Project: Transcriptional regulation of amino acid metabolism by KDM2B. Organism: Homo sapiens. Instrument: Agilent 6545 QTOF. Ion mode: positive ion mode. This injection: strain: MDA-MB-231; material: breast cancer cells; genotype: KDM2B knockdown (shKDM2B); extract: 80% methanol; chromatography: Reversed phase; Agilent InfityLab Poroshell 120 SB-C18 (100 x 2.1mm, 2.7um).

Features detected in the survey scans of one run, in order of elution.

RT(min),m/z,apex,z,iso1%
10.67,513.1467,2.0e5,1,21
10.67,248.1850,1.7e5,-,-
10.68,213.1955,4.9e5,-,-
10.68,177.1482,2.6e5,-,-
10.71,666.8795,7.8e5,2,62
10.71,201.1481,1.6e5,-,-
10.72,494.2222,2.9e5,1,25
10.72,290.1417,2.5e5,-,-
10.72,112.1121,1.7e5,-,-
10.73,136.0212,3.1e5,-,-
10.74,179.0633,1.3e6,-,-
10.75,690.8824,2.0e5,2,60
10.77,261.2165,1.1e6,-,-
10.77,198.1483,1.1e6,-,-
10.77,172.1521,8.8e5,-,-
10.77,128.1069,4.9e5,-,-
10.77,183.1488,3.5e5,1,11
10.77,230.1743,2.8e5,-,-
10.77,691.1328,2.1e5,-,-
10.78,353.0468,3.5e5,1,21
10.78,89.0794,3.3e5,-,-
10.78,467.3011,1.8e5,2,43
10.79,277.1274,2.8e5,-,-
10.79,737.8814,2.4e5,2,88
10.79,294.1542,1.6e5,-,-
10.79,478.3882,1.6e5,-,-
10.80,322.1859,5.6e5,1,14
10.80,396.8010,3.7e5,2,40
10.80,334.1856,2.4e5,-,-
10.81,350.2169,4.8e5,1,19
10.82,235.1684,1.8e5,-,-
10.82,290.1956,1.7e5,-,-
10.82,372.0655,1.6e5,-,-
10.82,344.2427,1.5e5,-,-
10.84,819.4812,2.8e5,2,94
10.84,111.0805,2.0e5,-,-
10.85,778.4429,1.5e5,2,91
10.86,472.2309,4.8e5,2,40
10.87,94.0654,2.0e5,-,-
10.87,878.8370,2.0e5,-,-
